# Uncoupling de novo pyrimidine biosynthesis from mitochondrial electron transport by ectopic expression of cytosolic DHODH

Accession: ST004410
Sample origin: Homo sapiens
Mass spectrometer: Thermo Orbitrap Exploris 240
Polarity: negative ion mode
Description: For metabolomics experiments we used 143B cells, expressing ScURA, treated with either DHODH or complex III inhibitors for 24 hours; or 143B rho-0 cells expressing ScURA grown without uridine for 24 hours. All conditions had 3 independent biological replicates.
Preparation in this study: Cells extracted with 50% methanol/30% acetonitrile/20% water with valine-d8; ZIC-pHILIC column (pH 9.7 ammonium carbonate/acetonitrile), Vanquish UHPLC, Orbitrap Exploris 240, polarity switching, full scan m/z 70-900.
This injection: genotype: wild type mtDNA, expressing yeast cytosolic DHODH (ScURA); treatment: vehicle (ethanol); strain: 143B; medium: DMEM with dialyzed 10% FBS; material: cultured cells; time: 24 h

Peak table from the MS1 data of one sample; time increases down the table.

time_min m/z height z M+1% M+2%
10.39 173.009 9.1e5 - - -
10.39 100.986 2.6e5 - - -
10.39 88.004 1.9e5 - - -
10.39 281.161 1.8e5 - - -
10.39 136.962 1.5e5 - - -
10.39 392.892 1.4e5 - - -
10.40 270.216 2.2e5 - - -
10.40 264.952 2.1e5 - - -
10.42 224.916 2.0e5 - - -
10.43 241.217 4.5e5 - - -
10.43 90.971 2.3e5 - - -
10.43 88.040 2.2e5 - - -
10.43 171.066 1.5e5 - - -
10.45 158.944 2.0e5 - - -
10.46 115.040 5.0e5 - - -
10.46 226.865 4.4e5 - - -
10.46 238.910 2.2e5 - - -
10.48 257.240 5.3e5 - - -
10.48 157.087 3.4e5 - - -
10.48 185.082 1.8e5 - - -
10.50 61.005 2.4e5 - - -
10.50 213.186 2.3e5 - - -
10.50 60.981 2.2e5 - - -
10.50 88.004 1.5e5 - - -
10.50 100.040 1.1e5 - - -
10.51 78.959 1.1e6 - - -
10.51 194.947 1.0e6 - - -
10.51 176.936 4.6e5 - - -
10.51 216.928 4.5e5 - - -
10.51 118.952 3.3e5 - - -
10.51 117.929 3.1e5 - - -
10.51 87.045 1.7e5 - - -
10.53 60.999 5.6e5 - - -
10.53 143.108 1.4e5 - - -
10.54 113.024 2.3e5 - - -
10.54 184.961 1.7e5 - - -
10.56 195.906 1.4e5 - - -
10.59 270.216 1.8e5 - - -
10.59 505.988 1.7e5 - - -
10.61 601.009 1.1e6 1 27 -
10.61 543.965 9.1e5 - - -
10.61 402.994 2.3e5 - - -
10.61 128.997 2.0e5 - - -
10.62 641.942 2.9e5 - - -
10.62 199.134 2.6e5 - - -
10.62 89.043 2.0e5 - - -
10.64 64.337 7.7e5 - - -
10.64 559.930 2.3e5 - - -
10.64 274.882 2.1e5 - - -
10.64 63.809 1.4e5 - - -
10.67 543.952 6.0e5 - - -
10.67 60.999 4.8e5 - - -
10.67 622.991 3.3e5 - - -
10.67 577.903 2.5e5 - - -
10.67 442.017 2.3e5 - - -
10.68 89.024 6.6e5 - - -
10.68 698.986 2.7e5 - - -
10.68 271.473 1.8e5 - - -
10.68 197.097 1.6e5 - - -
10.68 697.947 1.4e5 - - -
10.70 565.947 2.3e5 - - -
10.70 274.872 1.9e5 - - -
10.72 578.901 1.9e5 - - -
10.73 388.944 1.7e5 - - -
10.73 178.903 1.6e5 - - -
10.75 199.000 2.2e5 - - -
10.76 205.160 1.3e5 - - -
10.78 61.005 2.0e5 - - -
10.79 60.999 5.5e5 - - -
10.83 166.054 6.0e5 - - -
10.87 115.077 1.6e5 - - -
10.87 102.064 1.3e5 - - -
10.87 270.216 1.1e5 - - -
10.89 194.906 1.2e6 - - -
10.89 61.000 6.2e5 - - -
10.89 226.864 4.9e5 - - -
10.89 294.916 4.6e5 - - -
10.90 80.965 5.0e5 - - -
10.90 199.000 1.5e5 - - -
10.90 131.035 1.5e5 - - -
10.90 192.920 1.4e5 - - -
10.92 216.854 5.1e5 - - -
10.92 216.928 2.9e5 - - -
10.94 285.271 2.6e5 - - -
10.94 60.981 1.9e5 - - -
10.94 238.910 1.5e5 - - -
10.94 143.108 1.2e5 - - -
10.95 306.077 2.1e5 - - -
10.95 195.906 2.0e5 - - -
10.95 162.960 1.5e5 - - -
10.97 430.993 2.2e5 - - -
10.97 158.944 1.9e5 - - -
10.98 156.946 3.4e5 - - -
10.98 258.913 2.0e5 - - -
11.00 60.986 7.5e5 - - -
11.01 61.000 6.2e5 - - -
11.01 87.045 2.1e5 - - -
11.03 90.934 1.5e5 - - -
11.05 194.906 1.2e6 - - -
11.05 71.014 2.5e5 - - -
